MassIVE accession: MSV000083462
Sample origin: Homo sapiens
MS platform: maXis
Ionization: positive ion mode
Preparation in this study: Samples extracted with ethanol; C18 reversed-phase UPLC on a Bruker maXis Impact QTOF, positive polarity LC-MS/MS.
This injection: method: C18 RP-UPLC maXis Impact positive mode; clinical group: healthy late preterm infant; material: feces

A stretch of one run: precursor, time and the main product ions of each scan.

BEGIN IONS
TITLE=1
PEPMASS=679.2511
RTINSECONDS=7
337.0513 2
337.1050 42
338.1107 14
339.1122 2
365.1365 100
366.1396 24
END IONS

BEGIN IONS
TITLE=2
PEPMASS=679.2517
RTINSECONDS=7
337.1061 53
338.1086 14
365.1374 100
366.1387 20
367.1409 3
391.0860 2
END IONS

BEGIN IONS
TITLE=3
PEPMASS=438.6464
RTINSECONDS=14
126.0551 16
138.0551 100
139.0580 8
143.0188 12
144.0659 18
161.0299 15
168.0656 28
169.0355 8
173.0303 6
185.0298 7
186.0768 22
187.0450 16
197.0305 7
203.0411 11
204.0871 24
215.0396 7
244.0680 5
245.0516 40
246.0536 11
247.0511 6
262.0778 6
263.0616 44
264.0654 10
265.0600 8
286.0781 7
305.0716 15
366.1403 5
383.1038 5
END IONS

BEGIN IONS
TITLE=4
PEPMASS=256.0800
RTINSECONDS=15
70.0659 2
98.0602 6
122.0961 2
125.0709 17
143.0192 2
154.0744 2
161.0304 3
167.1182 26
168.1216 3
194.1288 5
195.1134 100
196.1166 12
254.1616 12
END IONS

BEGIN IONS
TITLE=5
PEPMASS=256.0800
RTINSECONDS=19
70.0658 4
84.0451 5
84.0805 5
98.0601 9
105.0329 3
119.0182 4
122.0972 3
125.0704 25
130.0507 9
130.0858 3
131.0023 3
139.0486 4
143.0172 3
145.0349 3
149.0135 5
158.0123 3
161.0292 6
167.1179 28
168.1217 5
173.0310 3
187.0478 5
194.1279 5
195.0811 3
195.1128 100
196.1169 16
197.0291 6
203.0389 3
254.1629 13
END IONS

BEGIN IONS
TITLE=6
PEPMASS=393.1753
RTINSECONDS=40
191.0268 2
201.1251 2
214.1087 4
232.1179 2
355.1875 11
356.1951 3
393.1749 100
END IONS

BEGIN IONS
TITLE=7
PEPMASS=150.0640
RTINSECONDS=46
77.0384 25
95.0492 27
99.0022 3
105.0349 100
106.0394 6
147.0326 3
END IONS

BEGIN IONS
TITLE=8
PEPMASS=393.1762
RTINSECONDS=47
164.1068 6
194.1238 4
196.0973 12
196.1343 9
197.1390 4
205.0402 5
207.0559 5
212.1292 14
214.1077 12
230.1385 55
231.1452 8
231.1723 6
232.1214 6
309.1832 31
310.1836 7
339.1960 9
355.1896 28
356.1967 5
357.2035 19
375.2141 7
393.1751 100
END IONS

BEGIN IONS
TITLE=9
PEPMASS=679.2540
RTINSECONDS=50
337.1065 58
338.1094 12
365.1385 100
366.1412 25
367.1425 4
415.0494 2
END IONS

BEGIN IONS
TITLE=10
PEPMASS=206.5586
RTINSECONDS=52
91.0548 12
95.0509 3
105.0334 3
105.0698 3
115.0554 19
116.0580 3
117.0618 12
118.0656 95
119.0683 14
130.0654 24
131.0703 5
132.0820 39
133.0847 8
142.0656 27
143.0731 54
144.0804 49
145.0686 4
145.0834 5
146.0606 100
147.0641 14
155.0630 7
159.0928 21
160.0790 4
170.0601 15
179.0015 4
188.0706 17
189.0748 3
197.0149 3
END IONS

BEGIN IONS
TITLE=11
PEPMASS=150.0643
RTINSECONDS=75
77.0384 34
95.0495 21
97.0059 3
105.0361 100
106.0500 7
END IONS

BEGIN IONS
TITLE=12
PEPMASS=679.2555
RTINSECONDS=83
337.1083 56
338.1112 9
365.1383 100
366.1426 19
367.1446 2
END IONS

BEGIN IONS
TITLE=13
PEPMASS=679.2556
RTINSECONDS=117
337.1080 54
338.1098 13
339.1133 2
365.1404 100
366.1449 26
367.1405 4
END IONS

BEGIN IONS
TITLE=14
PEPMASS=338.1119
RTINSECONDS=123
131.0021 43
149.0123 26
151.0092 29
167.0255 39
169.0176 32
173.0104 27
203.0609 18
215.0243 20
285.0711 15
338.1117 100
END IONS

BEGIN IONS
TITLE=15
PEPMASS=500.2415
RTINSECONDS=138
116.0725 15
185.0591 26
215.0243 12
240.1005 33
258.1075 18
268.0953 100
269.0997 12
286.1056 60
317.0849 11
337.1060 10
339.1669 18
367.1654 11
368.1671 11
END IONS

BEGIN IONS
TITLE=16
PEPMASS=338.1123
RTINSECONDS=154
105.0346 26
120.0822 23
131.0049 38
149.0140 22
151.0116 35
167.0251 27
169.0226 27
188.0853 28
191.0323 27
197.0147 19
263.0081 22
338.1110 100
END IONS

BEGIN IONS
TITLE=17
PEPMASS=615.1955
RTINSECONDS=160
301.0769 14
302.0828 2
337.1089 100
338.1115 19
339.1134 3
END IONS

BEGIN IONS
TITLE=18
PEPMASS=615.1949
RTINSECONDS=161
301.0755 14
337.1093 100
338.1125 22
339.1112 3
END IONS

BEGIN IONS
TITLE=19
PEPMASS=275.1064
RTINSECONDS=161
92.0508 21
95.0555 5
108.0458 58
118.0680 6
120.0577 7
122.0731 6
124.0884 100
125.0691 5
130.0660 10
136.9254 6
154.9327 5
156.0135 21
156.0837 45
157.0876 5
158.0619 9
159.0956 12
167.0747 5
168.0863 12
184.0768 67
185.0551 4
185.0774 5
194.0627 7
202.0876 28
204.0460 31
213.1151 11
215.0262 5
229.1369 8
233.0723 5
END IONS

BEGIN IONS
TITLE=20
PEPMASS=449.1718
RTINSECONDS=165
128.1075 4
130.0665 22
131.0689 3
146.0303 2
146.0614 5
149.0620 2
156.0805 6
159.0957 3
183.0934 33
184.0781 82
185.0819 11
187.0738 3
188.0727 10
211.0881 2
229.0996 100
230.1041 13
240.0691 2
245.0761 3
253.1032 5
257.0988 4
271.1110 2
281.0940 4
END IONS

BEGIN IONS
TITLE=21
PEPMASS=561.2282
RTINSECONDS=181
213.0461 11
231.0567 45
232.0581 4
249.0694 100
250.0717 7
251.0663 3
267.0781 2
337.1095 54
338.1119 12
387.1375 100
388.1408 17
389.1394 4
405.1483 7
527.1674 6
END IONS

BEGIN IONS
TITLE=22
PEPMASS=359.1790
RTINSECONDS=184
105.0350 22
106.0396 3
116.0719 2
120.0824 4
129.1045 2
149.0608 3
153.0938 2
156.1044 4
163.0776 28
164.0810 4
181.0533 8
185.1307 3
197.0520 4
199.0675 24
200.0701 3
205.0772 2
213.1257 5
215.0609 11
217.0779 80
218.0806 6
219.0517 2
233.0738 17
234.0726 4
235.0885 100
236.0900 10
253.1020 4
END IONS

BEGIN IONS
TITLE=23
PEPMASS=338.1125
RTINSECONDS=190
70.0653 13
84.0464 15
105.0394 13
121.0647 17
131.0038 25
149.0130 14
177.0080 14
181.0426 13
197.1316 16
208.1032 17
217.1091 12
338.1133 100
END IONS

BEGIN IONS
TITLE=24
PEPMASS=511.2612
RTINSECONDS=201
95.0183 1
97.0150 1
105.0331 1
147.0533 1
149.0549 2
151.0404 2
267.1597 13
268.1644 2
269.1070 1
269.1330 1
287.1707 1
301.1060 1
493.2513 4
494.2524 2
511.2608 100
END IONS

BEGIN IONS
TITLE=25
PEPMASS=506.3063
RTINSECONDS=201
77.0064 12
89.0606 4
95.0156 8
103.0222 9
105.0366 3
121.0327 9
121.1037 2
145.0698 28
146.0694 5
147.0495 100
148.0510 11
149.0483 4
165.0598 5
177.1669 10
189.0969 12
191.0737 18
193.0734 3
195.1763 3
235.1029 6
267.1608 8
319.1059 2
337.1084 2
390.1905 2
453.2586 4
454.2634 3
493.2499 3
503.2698 2
END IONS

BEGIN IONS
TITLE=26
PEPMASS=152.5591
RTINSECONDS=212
77.0399 32
91.0552 43
97.9696 78
105.0448 42
115.9797 48
133.9895 37
139.0084 100
146.9967 36
END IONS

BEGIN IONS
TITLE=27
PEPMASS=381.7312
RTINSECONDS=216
89.0627 50
107.0515 60
133.0862 83
159.0015 19
161.0667 27
163.0284 33
174.0748 22
177.1122 79
196.0871 49
207.0562 61
218.1035 52
233.0698 71
240.1130 39
251.0851 84
257.1096 26
268.1021 21
277.1002 100
321.1214 36
337.1727 27
347.1452 26
359.1891 44
359.6921 32
360.1920 27
365.1507 32
379.2137 22
END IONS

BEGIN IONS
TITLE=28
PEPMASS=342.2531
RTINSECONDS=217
87.0801 8
89.0606 63
105.0350 95
106.0367 8
107.0480 5
107.0734 7
121.0645 13
125.0986 4
131.1083 14
133.0882 27
149.0630 5
163.0776 100
164.0797 10
170.0628 4
177.1118 7
181.0496 10
207.1526 5
225.1628 11
249.0858 4
267.1597 5
325.2227 4
END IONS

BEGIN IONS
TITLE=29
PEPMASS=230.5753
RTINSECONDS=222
77.0394 8
95.0503 15
100.9917 3
105.0350 100
106.0377 8
117.0029 5
119.0022 4
137.0144 3
145.0207 4
149.0617 43
150.0653 7
160.9944 15
163.0304 5
179.0045 36
180.0078 3
181.0409 4
197.0153 57
198.0193 6
215.0257 91
216.0282 7
219.0196 2
END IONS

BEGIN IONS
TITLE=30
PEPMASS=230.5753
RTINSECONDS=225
77.0395 7
78.0431 2
95.0502 11
105.0348 100
106.0390 6
119.0011 2
145.0215 3
149.0619 46
150.0652 5
160.9926 8
163.0309 3
179.0045 17
181.0432 5
183.0928 3
184.1722 2
197.0150 30
198.0199 3
215.0257 56
216.0293 4
217.0802 3
END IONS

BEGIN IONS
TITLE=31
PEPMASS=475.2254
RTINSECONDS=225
130.0665 13
146.0618 4
156.0838 5
159.0948 3
183.0947 18
184.0785 49
185.0817 6
188.0734 9
199.0792 2
211.0796 6
213.1248 3
223.0781 7
229.1004 100
230.1030 16
231.1114 2
237.0944 9
238.0974 2
251.1096 4
257.0960 6
261.1317 4
269.1694 2
279.1424 25
280.1452 3
297.1534 25
298.1544 4
342.1873 2
END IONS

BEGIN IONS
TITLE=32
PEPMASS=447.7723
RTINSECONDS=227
89.0612 100
119.0827 18
121.0659 27
124.0845 25
131.0856 24
133.0882 69
144.0791 35
166.0918 26
177.1157 60
193.1030 18
196.0876 42
199.0895 18
207.0596 20
211.1507 35
225.1664 38
227.1809 30
243.1771 24
251.0849 34
251.1807 30
265.2013 26
269.1894 22
285.1913 34
301.0992 19
311.1967 25
330.1710 22
331.1839 18
383.1585 19
445.2629 24
END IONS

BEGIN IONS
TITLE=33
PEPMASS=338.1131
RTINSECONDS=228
105.0344 46
130.0657 44
167.0262 19
176.0715 37
191.0276 18
197.0168 18
204.1421 16
207.1522 67
208.1555 16
215.0274 24
215.1173 25
217.0717 16
222.1518 23
225.1593 17
229.0735 16
247.0860 32
275.1208 18
281.0498 27
299.0631 29
317.0719 21
318.2141 28
319.2040 26
321.2208 95
338.1113 100
END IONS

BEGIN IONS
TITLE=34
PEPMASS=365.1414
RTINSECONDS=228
105.0354 21
123.0780 9
125.0610 12
149.0614 12
149.1022 10
195.1032 12
249.1090 10
251.1293 44
301.1005 9
307.1608 10
318.2152 10
319.1122 9
319.2068 9
349.2024 37
350.2032 10
363.1845 28
365.1411 100
END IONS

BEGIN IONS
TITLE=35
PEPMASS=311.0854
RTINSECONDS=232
92.0505 22
108.0456 38
109.0489 2
110.0612 3
125.0599 3
127.0514 3
141.0551 4
154.0634 10
155.0708 8
156.0135 40
156.0790 100
157.0162 2
157.0817 7
173.0609 8
218.0263 8
230.0834 5
245.1068 11
311.0854 18
END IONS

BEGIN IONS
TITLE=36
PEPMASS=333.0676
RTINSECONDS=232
105.0345 28
106.0386 3
109.1018 2
149.0616 100
150.0644 10
333.0663 5
END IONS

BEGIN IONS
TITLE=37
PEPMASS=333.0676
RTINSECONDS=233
105.0348 24
106.0378 2
109.1034 4
149.0618 100
150.0644 10
181.0536 2
255.1157 4
333.0665 3
END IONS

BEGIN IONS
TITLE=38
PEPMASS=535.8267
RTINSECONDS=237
80.0549 6
89.0600 50
102.0674 17
121.1015 6
124.0827 9
133.0613 6
133.0880 100
134.0907 8
144.0774 28
166.0938 24
177.1155 38
188.1098 7
191.0419 8
193.1248 8
221.1418 11
235.1216 5
251.0854 6
262.1299 7
277.0979 8
281.0727 7
283.1851 6
337.1074 16
347.1595 5
372.2027 6
377.1308 6
520.3371 6
533.2510 5
533.2983 13
END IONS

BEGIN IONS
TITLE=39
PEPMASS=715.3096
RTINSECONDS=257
85.0290 14
97.0286 12
109.0292 8
126.0568 7
127.0401 35
133.1026 13
145.0510 80
146.0538 6
147.1183 40
148.1211 7
151.1138 4
163.0635 15
165.1286 22
175.1137 14
193.1246 100
194.1282 16
204.0880 23
211.1358 83
212.1396 12
229.1469 29
230.1492 4
283.1593 7
337.1691 12
355.1793 43
356.1805 8
373.1912 30
374.1917 6
481.2084 5
END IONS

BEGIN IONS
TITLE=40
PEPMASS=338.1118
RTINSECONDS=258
85.0276 13
105.0375 16
105.0707 12
111.0439 11
119.0869 12
133.1029 12
147.1164 14
149.0156 13
149.0594 13
151.0682 12
277.1462 16
335.1876 49
336.1472 10
336.1902 100
338.1109 68
END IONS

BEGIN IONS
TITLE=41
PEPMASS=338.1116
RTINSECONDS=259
79.0559 10
85.0306 15
105.0354 12
133.1020 8
149.0146 15
149.0637 7
149.0977 6
151.0810 7
167.0228 6
335.1844 29
336.1901 100
338.1124 30
END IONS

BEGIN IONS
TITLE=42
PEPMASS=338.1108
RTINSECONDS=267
84.0815 100
85.0265 15
85.0843 12
105.0338 28
107.0880 17
110.0607 16
111.0817 15
133.1023 24
140.0694 17
147.1195 18
151.0768 12
151.1124 13
154.0842 12
163.0787 11
175.1118 17
193.1226 26
210.1480 30
276.1969 42
303.2084 21
321.2206 47
335.1793 14
336.1887 25
336.2239 18
338.1125 69
END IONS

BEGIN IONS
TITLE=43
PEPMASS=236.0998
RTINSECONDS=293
79.0542 19
95.0504 15
97.0998 22
105.0330 30
107.0836 20
131.0039 23
153.0219 24
171.0340 71
183.0343 19
189.0437 81
201.0425 28
207.0543 15
209.0502 56
215.0208 13
215.0594 15
217.0713 13
227.0595 100
END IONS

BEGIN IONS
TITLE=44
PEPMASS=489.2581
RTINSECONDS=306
83.0864 5
91.0559 5
107.0847 7
116.0701 38
121.0658 7
123.0814 5
125.0947 17
133.1008 8
135.0817 4
136.0754 100
137.0773 11
141.0514 5
147.1172 10
149.0592 6
151.1119 4
153.0920 8
163.1125 4
175.1103 5
189.1095 5
193.1219 8
215.0263 5
227.1262 35
245.1371 8
299.1475 7
328.1898 7
357.2752 12
469.2417 8
487.2604 8
END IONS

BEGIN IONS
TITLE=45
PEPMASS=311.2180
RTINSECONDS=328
81.0683 5
91.0555 5
93.0693 10
95.0847 9
105.0325 47
105.0683 6
107.0842 6
109.0991 6
119.0480 18
119.0839 8
120.0519 4
121.0999 5
125.0575 5
131.0830 9
137.0930 4
145.0975 5
147.0415 14
147.1129 3
149.0586 100
149.0953 4
149.1332 3
151.1096 6
157.1004 5
183.1720 3
193.1167 3
215.0235 3
247.2042 7
275.2008 4
END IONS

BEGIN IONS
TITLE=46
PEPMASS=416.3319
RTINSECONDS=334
81.0688 2
83.0848 2
85.0275 53
86.0301 4
95.0842 3
97.0991 3
107.0832 2
109.1001 2
119.0832 2
121.0989 4
135.1142 3
139.1120 2
144.0999 10
149.0593 2
163.1469 3
167.1406 2
213.1172 2
219.2072 3
237.2181 5
255.1561 3
283.1884 2
297.2060 2
339.2491 27
340.2542 5
350.3076 2
389.2139 2
414.3191 3
416.3329 100
END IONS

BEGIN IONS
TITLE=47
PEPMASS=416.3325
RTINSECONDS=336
81.0675 3
85.0273 76
85.0630 2
86.0300 3
95.0843 4
97.0991 3
107.0819 2
109.1000 3
113.0936 3
121.1000 5
135.1165 4
139.1118 3
144.0999 13
145.1015 2
149.1280 2
153.1267 2
163.1463 2
188.0666 2
219.2083 4
225.2162 2
237.2191 7
241.1454 2
255.1577 2
269.1746 2
339.2492 20
340.2533 4
414.3147 6
416.3316 100
END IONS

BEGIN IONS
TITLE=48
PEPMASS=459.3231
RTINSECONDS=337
121.0985 5
131.0834 4
138.0514 5
149.0575 6
245.0716 3
247.0835 5
251.1333 9
263.0724 3
274.1774 3
306.1685 5
457.2575 11
457.3009 8
459.3245 100
END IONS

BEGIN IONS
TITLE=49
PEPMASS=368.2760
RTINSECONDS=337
81.0686 11
83.0845 3
85.0277 97
91.0527 7
95.0832 5
97.1013 4
105.0689 12
109.0979 7
119.0833 3
121.1004 4
122.1040 3
123.0797 3
123.1134 7
133.0980 9
144.0991 21
145.1000 5
147.1155 7
149.0561 3
151.1096 7
157.0477 5
163.1475 6
189.1606 12
207.1743 3
215.0215 4
245.0686 5
309.2065 4
366.1339 6
368.2746 100
END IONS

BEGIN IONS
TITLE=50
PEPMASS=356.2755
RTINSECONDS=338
81.0694 3
83.0835 3
85.0275 100
86.0318 4
93.0665 4
95.0863 4
103.0361 3
105.0325 15
105.0674 8
107.0807 4
109.1001 4
121.0280 7
131.0831 3
133.0972 3
144.1010 13
145.1016 3
147.0410 14
149.0576 9
163.0748 12
179.0668 5
191.0656 5
195.1775 3
215.0155 4
229.1032 3
245.0663 3
297.2036 19
298.2019 4
356.2756 74
END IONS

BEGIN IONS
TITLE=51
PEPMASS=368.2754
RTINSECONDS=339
67.0524 2
79.0546 2
81.0688 9
85.0269 100
91.0520 2
93.0690 3
95.0835 9
105.0684 2
107.0843 4
109.0604 3
109.1007 8
119.0846 4
121.1012 4
123.0797 3
123.1146 4
125.0952 2
133.0991 4
134.1053 2
137.0936 3
144.1001 19
145.1023 2
147.1148 4
151.1101 2
153.0292 2
157.0453 3
163.1452 6
189.1620 10
368.2756 59
END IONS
